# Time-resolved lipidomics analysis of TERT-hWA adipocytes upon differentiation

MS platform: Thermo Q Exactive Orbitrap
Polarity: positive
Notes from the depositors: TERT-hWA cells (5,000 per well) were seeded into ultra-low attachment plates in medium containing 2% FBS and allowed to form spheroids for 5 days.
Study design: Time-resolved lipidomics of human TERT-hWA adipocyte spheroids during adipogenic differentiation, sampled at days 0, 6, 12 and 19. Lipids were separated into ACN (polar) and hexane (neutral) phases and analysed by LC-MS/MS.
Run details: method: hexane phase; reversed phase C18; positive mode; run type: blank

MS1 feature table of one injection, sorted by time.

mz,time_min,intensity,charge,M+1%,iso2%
284.186,13.90,3.6e4,-,-,-
480.158,13.94,3.8e4,-,-,-
274.165,13.94,3.5e4,-,-,-
359.205,13.99,1.2e5,-,-,-
311.147,14.04,3.9e4,-,-,-
745.596,14.08,7.1e4,-,-,-
783.533,14.12,6.2e4,-,-,-
567.892,14.12,4.6e4,-,-,-
777.513,14.17,1.8e5,-,-,-
740.642,14.17,7.0e4,-,-,-
504.861,14.17,4.7e4,-,-,-
308.207,14.17,4.3e4,-,-,-
742.761,14.17,3.6e4,-,-,-
793.487,14.21,8.9e4,-,-,-
264.929,14.21,7.6e4,-,-,-
536.803,14.21,7.0e4,-,-,-
465.378,14.21,6.9e4,-,-,-
366.264,14.21,5.0e4,-,-,-
399.178,14.21,4.9e4,-,-,-
964.785,14.21,4.9e4,-,-,-
332.840,14.21,4.6e4,-,-,-
470.245,14.21,4.5e4,-,-,-
648.535,14.21,4.3e4,-,-,-
258.207,14.21,4.1e4,-,-,-
330.300,14.21,4.0e4,-,-,-
268.199,14.21,3.6e4,-,-,-
360.311,14.21,3.2e4,-,-,-
682.807,14.26,1.1e5,-,-,-
565.403,14.26,9.9e4,-,-,-
368.872,14.26,4.9e4,-,-,-
702.536,14.26,4.8e4,-,-,-
687.441,14.26,4.6e4,-,-,-
740.765,14.26,4.0e4,-,-,-
448.291,14.26,3.9e4,-,-,-
787.842,14.26,3.7e4,-,-,-
419.352,14.26,3.6e4,-,-,-
572.504,14.30,1.1e5,-,-,-
271.033,14.30,7.5e4,-,-,-
409.272,14.30,4.8e4,-,-,-
362.759,14.30,4.8e4,-,-,-
288.217,14.30,4.7e4,-,-,-
845.801,14.30,4.1e4,-,-,-
332.999,14.30,3.6e4,-,-,-
597.465,14.35,8.9e4,-,-,-
296.243,14.35,4.9e4,-,-,-
541.451,14.35,4.3e4,-,-,-
400.233,14.35,3.9e4,-,-,-
699.796,14.35,3.7e4,-,-,-
327.142,14.35,3.7e4,-,-,-
278.269,14.35,3.4e4,-,-,-
896.620,14.40,1.3e5,1,68,-
529.463,14.40,1.1e5,-,-,-
604.566,14.40,5.9e4,-,-,-
262.051,14.40,3.0e4,-,-,-
851.561,14.44,8.6e4,-,-,-
668.584,14.48,6.6e4,-,-,-
761.551,14.53,1.9e5,1,59,28
792.593,14.53,1.1e5,1,58,-
476.905,14.53,3.5e4,-,-,-
283.190,14.58,3.8e4,-,-,-
406.330,14.58,3.5e4,-,-,-
836.734,14.62,1.6e5,1,50,-
482.288,14.66,4.0e4,-,-,-
674.776,14.66,3.8e4,-,-,-
362.759,14.66,3.4e4,-,-,-
489.877,14.66,3.3e4,-,-,-
318.119,14.71,3.0e4,-,-,-
815.675,14.75,7.1e4,-,-,-
329.158,14.75,3.5e4,-,-,-
729.544,14.80,8.1e4,-,-,-
800.305,14.80,7.5e4,-,-,-
839.674,14.80,7.1e4,-,-,-
834.720,14.80,5.4e4,-,-,-
513.372,14.80,4.1e4,-,-,-
338.342,14.80,4.1e4,-,-,-
271.227,14.80,3.8e4,-,-,-
326.342,14.80,3.4e4,-,-,-
694.719,14.84,1.1e5,1,47,-
631.555,14.84,8.2e4,-,-,-
352.233,14.84,4.3e4,-,-,-
319.284,14.84,3.5e4,-,-,-
286.274,14.84,3.1e4,-,-,-
865.691,14.89,4.4e4,-,-,-
346.223,14.89,4.2e4,-,-,-
332.999,14.89,3.8e4,-,-,-
432.281,14.89,3.3e4,-,-,-
289.141,14.93,4.1e4,-,-,-
316.212,14.93,3.8e4,-,-,-
739.586,14.97,1.9e5,1,44,-
734.630,14.97,1.9e5,1,45,26
619.528,14.97,1.6e5,-,-,-
614.573,14.97,6.1e4,-,-,-
862.751,14.97,4.6e4,-,-,-
266.196,14.97,4.6e4,-,-,-
334.837,14.97,3.7e4,-,-,-
867.705,15.02,4.6e4,-,-,-
312.253,15.02,3.6e4,-,-,-
286.202,15.02,3.4e4,-,-,-
849.547,15.06,1.1e5,-,-,-
367.227,15.06,1.0e5,-,-,-
489.395,15.06,6.3e4,-,-,-
269.075,15.06,5.6e4,-,-,-
563.524,15.06,5.3e4,-,-,-
327.142,15.06,3.5e4,-,-,-
529.462,15.11,4.7e4,-,-,-
572.505,15.16,1.5e5,-,-,-
593.434,15.16,1.1e5,-,-,-
842.694,15.16,5.3e4,-,-,-
328.321,15.16,3.7e4,-,-,-
702.538,15.20,3.7e4,-,-,-
436.858,15.20,3.5e4,-,-,-
259.206,15.20,3.2e4,-,-,-
394.302,15.24,6.3e4,-,-,-
280.212,15.24,3.3e4,-,-,-
806.609,15.29,5.4e4,-,-,-
257.100,15.29,3.6e4,-,-,-
295.152,15.29,3.4e4,-,-,-
783.534,15.33,1.2e5,1,55,-
799.507,15.33,8.1e4,-,-,-
258.170,15.33,3.9e4,-,-,-
381.341,15.33,3.6e4,-,-,-
317.305,15.38,4.1e4,-,-,-
375.215,15.38,3.4e4,-,-,-
283.176,15.38,3.4e4,-,-,-
258.207,15.38,3.3e4,-,-,-
688.201,15.38,3.1e4,-,-,-
539.543,15.42,3.2e4,-,-,-
677.513,15.47,1.1e5,-,-,-
862.751,15.47,1.0e5,-,-,-
385.235,15.47,4.4e4,-,-,-
385.154,15.47,4.3e4,-,-,-
541.451,15.47,3.7e4,-,-,-
317.194,15.47,3.7e4,-,-,-
324.237,15.47,3.2e4,-,-,-
838.749,15.51,4.4e4,-,-,-
429.320,15.51,4.1e4,-,-,-
699.798,15.51,3.9e4,-,-,-
489.395,15.56,1.2e5,-,-,-
490.402,15.56,9.3e4,-,-,-
332.280,15.56,9.0e4,-,-,-
696.615,15.56,8.7e4,-,-,-
506.421,15.56,5.5e4,-,-,-
285.298,15.56,5.0e4,-,-,-
701.571,15.60,7.6e4,-,-,-
739.586,15.60,5.9e4,-,-,-
826.657,15.64,1.6e5,1,56,-
819.555,15.64,1.0e5,-,-,-
845.800,15.64,3.5e4,-,-,-
513.372,15.64,3.5e4,-,-,-
420.969,15.64,3.2e4,-,-,-
789.580,15.69,1.1e5,-,-,-
481.332,15.73,1.3e5,-,-,-
768.651,15.73,7.2e4,-,-,-
400.903,15.73,4.0e4,-,-,-
885.696,15.78,6.2e4,-,-,-
362.759,15.78,4.3e4,-,-,-
262.051,15.78,3.7e4,-,-,-
291.872,15.78,3.3e4,-,-,-
806.609,15.82,8.1e4,-,-,-
384.348,15.82,4.2e4,-,-,-
674.776,15.82,3.9e4,-,-,-
318.119,15.82,3.3e4,-,-,-
740.766,15.82,3.1e4,-,-,-
305.246,15.87,3.2e4,-,-,-
332.331,15.91,5.0e4,-,-,-
888.766,15.91,4.6e4,-,-,-
400.234,15.91,3.7e4,-,-,-
790.693,15.96,6.1e4,-,-,-
289.141,15.96,4.3e4,-,-,-
288.217,15.96,4.1e4,-,-,-
286.202,15.96,3.4e4,-,-,-
783.592,16.00,1.1e5,1,53,-
303.290,16.00,3.9e4,-,-,-
834.641,16.04,1.1e5,-,-,-
863.754,16.04,5.8e4,-,-,-
268.199,16.04,3.8e4,-,-,-
867.706,16.09,1.2e5,1,63,-
841.690,16.09,9.6e4,1,62,-
836.734,16.09,7.8e4,-,-,-
736.545,16.09,3.7e4,-,-,-
283.175,16.09,3.4e4,-,-,-
513.372,16.14,3.8e4,-,-,-
460.306,16.14,3.4e4,-,-,-
738.660,16.18,1.8e5,1,51,-
272.222,16.18,4.7e4,-,-,-
470.246,16.18,3.9e4,-,-,-
488.956,16.18,3.1e4,-,-,-
685.518,16.22,1.7e5,1,45,-
692.620,16.22,1.4e5,1,48,-
545.458,16.22,8.2e4,-,-,-
312.253,16.22,3.4e4,-,-,-
332.999,16.27,3.8e4,-,-,-
480.159,16.27,3.2e4,-,-,-
764.677,16.32,1.2e5,1,54,-
788.677,16.32,6.6e4,-,-,-
420.969,16.32,3.6e4,-,-,-
553.198,16.32,3.4e4,-,-,-
647.559,16.36,1.8e5,1,41,-
642.604,16.36,9.5e4,-,-,-
346.010,16.36,3.8e4,-,-,-
436.858,16.36,3.3e4,-,-,-
793.634,16.40,4.8e4,-,-,-
702.413,16.40,3.2e4,-,-,-
705.544,16.45,5.5e4,-,-,-
258.207,16.45,3.5e4,-,-,-
702.537,16.45,3.2e4,-,-,-
689.570,16.49,1.4e5,1,54,-
337.235,16.49,5.1e4,-,-,-
293.210,16.49,3.8e4,-,-,-
385.154,16.49,3.6e4,-,-,-
895.735,16.58,5.5e4,-,-,-
305.246,16.58,4.1e4,-,-,-
295.152,16.58,3.7e4,-,-,-
890.782,16.63,4.4e4,-,-,-
329.158,16.63,3.9e4,-,-,-
699.798,16.63,3.3e4,-,-,-
724.646,16.67,1.7e5,1,50,-
729.601,16.67,1.3e5,1,52,-
787.843,16.67,4.2e4,-,-,-
476.905,16.67,3.9e4,-,-,-
357.147,16.67,3.4e4,-,-,-
375.215,16.67,3.4e4,-,-,-
920.312,16.71,1.6e5,-,-,-
921.313,16.71,1.6e5,1,88,-
429.261,16.71,4.4e4,-,-,-
732.618,16.76,1.4e5,1,51,-
865.770,16.76,6.7e4,-,-,-
402.358,16.76,4.4e4,-,-,-
294.192,16.76,3.0e4,-,-,-
892.796,16.81,7.1e4,-,-,-
897.754,16.81,6.9e4,1,64,-
870.726,16.81,6.8e4,-,-,-
272.942,16.81,4.3e4,-,-,-
820.778,16.81,4.1e4,-,-,-
308.207,16.81,3.9e4,-,-,-
871.736,16.89,1.6e5,1,52,-
721.578,16.89,8.5e4,-,-,-
327.142,16.89,3.7e4,-,-,-
866.781,16.94,1.4e5,1,52,-
982.730,16.94,1.3e5,-,-,-
996.747,16.94,1.2e5,1,89,-
1042.752,16.94,9.2e4,-,-,-
699.596,16.94,8.2e4,-,-,-
909.640,16.94,8.2e4,-,-,-
930.611,16.94,8.1e4,-,-,-
946.585,16.94,6.8e4,-,-,-
462.147,16.94,4.9e4,-,-,-
303.290,16.94,4.3e4,-,-,-
262.051,16.94,3.9e4,-,-,-
1010.761,16.99,1.8e5,1,75,-
750.638,16.99,1.2e5,-,-,-
968.715,16.99,9.0e4,1,89,-
890.782,16.99,4.8e4,-,-,-
751.564,16.99,3.6e4,-,-,-
371.885,17.03,4.3e4,-,-,-
736.544,17.03,4.2e4,-,-,-
326.269,17.03,4.0e4,-,-,-
674.775,17.03,4.0e4,-,-,-
974.814,17.03,3.9e4,-,-,-
271.189,17.03,3.8e4,-,-,-
368.872,17.03,3.8e4,-,-,-
317.194,17.03,3.7e4,-,-,-
845.800,17.03,3.7e4,-,-,-
352.234,17.03,3.5e4,-,-,-
735.629,17.07,1.5e5,-,-,-
393.288,17.07,4.2e4,-,-,-
429.319,17.07,4.0e4,-,-,-
277.142,17.07,3.6e4,-,-,-
436.858,17.07,3.4e4,-,-,-
866.725,17.12,8.6e4,-,-,-
924.651,17.12,8.4e4,1,75,-
362.759,17.12,4.6e4,-,-,-
400.233,17.12,4.4e4,-,-,-
929.606,17.16,1.1e5,-,-,-
871.681,17.16,6.6e4,-,-,-
334.837,17.16,4.2e4,-,-,-
274.164,17.16,4.1e4,-,-,-
332.840,17.16,4.0e4,-,-,-
258.170,17.16,3.8e4,-,-,-
276.119,17.21,4.8e4,-,-,-
479.394,17.21,3.8e4,-,-,-
759.591,17.25,1.7e5,1,40,-
840.708,17.25,5.7e4,-,-,-
820.779,17.25,4.1e4,-,-,-
338.232,17.25,4.1e4,-,-,-
497.831,17.25,3.7e4,-,-,-
266.197,17.25,3.6e4,-,-,-
563.822,17.30,5.6e4,-,-,-
921.753,17.30,4.8e4,-,-,-
399.179,17.30,4.3e4,-,-,-
567.892,17.30,4.1e4,-,-,-
286.202,17.30,4.0e4,-,-,-
740.766,17.30,3.7e4,-,-,-
400.903,17.30,3.6e4,-,-,-
1003.659,17.34,1.5e5,1,67,-
987.684,17.34,6.1e4,-,-,-
394.302,17.34,5.8e4,-,-,-
845.664,17.34,4.7e4,-,-,-
513.372,17.34,4.3e4,-,-,-
837.639,17.38,7.7e4,1,48,-
982.730,17.43,1.7e5,1,96,32
349.060,17.43,6.9e4,-,-,-
352.103,17.43,4.5e4,-,-,-
567.574,17.43,3.6e4,-,-,-
892.740,17.47,1.4e5,1,54,-
897.695,17.47,1.3e5,1,70,-
712.646,17.47,1.3e5,1,46,-
717.601,17.47,1.1e5,-,-,-
355.282,17.47,3.2e4,-,-,-
420.969,17.52,4.9e4,-,-,-
562.521,17.52,4.8e4,-,-,-
455.314,17.52,4.7e4,-,-,-
368.872,17.52,4.2e4,-,-,-
480.158,17.52,4.0e4,-,-,-
289.178,17.52,3.3e4,-,-,-
995.332,17.56,7.4e4,1,95,-
994.332,17.56,7.3e4,-,-,-
391.108,17.56,7.0e4,-,-,-
295.152,17.56,4.2e4,-,-,-
258.170,17.56,3.9e4,-,-,-
255.121,17.56,3.4e4,-,-,-
804.709,17.61,6.4e4,-,-,-
809.664,17.61,6.2e4,-,-,-
429.262,17.61,5.0e4,-,-,-
276.217,17.61,4.1e4,-,-,-
267.232,17.61,3.1e4,-,-,-
871.680,17.65,1.0e5,1,55,-
866.724,17.65,9.4e4,1,71,-
887.652,17.65,5.4e4,-,-,-
335.256,17.65,4.0e4,-,-,-
699.797,17.65,4.0e4,-,-,-
288.225,17.65,3.9e4,-,-,-
311.147,17.70,5.3e4,-,-,-
863.655,17.70,4.8e4,-,-,-
778.693,17.74,8.1e4,-,-,-
783.648,17.74,7.2e4,-,-,-
507.860,17.74,3.9e4,-,-,-
277.178,17.74,3.8e4,-,-,-
415.273,17.78,8.7e4,-,-,-
571.435,17.78,5.8e4,-,-,-
757.633,17.78,4.3e4,-,-,-
448.351,17.78,4.0e4,-,-,-
319.285,17.78,3.7e4,-,-,-
262.051,17.83,4.4e4,-,-,-
288.217,17.83,4.1e4,-,-,-
899.711,17.87,1.6e5,1,51,-
894.756,17.87,1.4e5,1,65,-
889.670,17.92,1.2e5,1,48,-
385.154,17.92,4.3e4,-,-,-
488.956,17.92,4.2e4,-,-,-
442.303,17.96,6.0e4,-,-,-
553.199,17.96,3.4e4,-,-,-
847.680,18.05,1.5e5,1,59,-
863.654,18.05,5.9e4,-,-,-
368.265,18.05,4.5e4,-,-,-
283.226,18.05,4.5e4,-,-,-
832.739,18.10,1.6e5,-,-,-
902.817,18.10,1.6e5,1,75,-
891.668,18.10,1.5e5,1,66,-
888.802,18.10,1.2e5,-,-,-
874.786,18.10,8.3e4,-,-,-
709.826,18.10,7.1e4,-,-,-
860.772,18.10,6.1e4,-,-,-
351.578,18.10,4.9e4,-,-,-
964.786,18.10,4.2e4,-,-,-
352.983,18.10,4.1e4,-,-,-
257.100,18.10,3.9e4,-,-,-
385.292,18.10,3.7e4,-,-,-
456.230,18.10,3.6e4,-,-,-
547.472,18.14,6.9e4,-,-,-
987.683,18.19,6.7e4,1,74,-
1010.761,18.19,4.0e4,-,-,-
324.238,18.19,3.9e4,-,-,-
258.207,18.19,3.8e4,-,-,-
308.207,18.23,5.3e4,-,-,-
368.292,18.23,4.6e4,-,-,-
666.687,18.23,4.5e4,-,-,-
563.370,18.23,4.5e4,-,-,-
332.916,18.23,4.4e4,-,-,-
317.194,18.23,4.4e4,-,-,-
303.290,18.23,4.2e4,-,-,-
277.142,18.23,4.2e4,-,-,-
381.341,18.23,3.9e4,-,-,-
862.786,18.28,1.3e5,1,57,-
807.727,18.28,1.2e5,-,-,-
834.757,18.28,1.0e5,1,53,-
1187.941,18.28,9.0e4,1,73,-
873.774,18.28,6.2e4,-,-,-
362.759,18.28,5.1e4,-,-,-
541.451,18.28,5.0e4,-,-,-
479.394,18.28,4.5e4,-,-,-
252.217,18.28,4.3e4,-,-,-
338.342,18.28,4.1e4,-,-,-
286.202,18.28,3.9e4,-,-,-
283.190,18.32,5.2e4,-,-,-
389.346,18.32,4.0e4,-,-,-
702.537,18.32,3.7e4,-,-,-
313.366,18.37,1.5e5,-,-,-
889.668,18.37,9.6e4,-,-,-
329.230,18.37,6.0e4,-,-,-
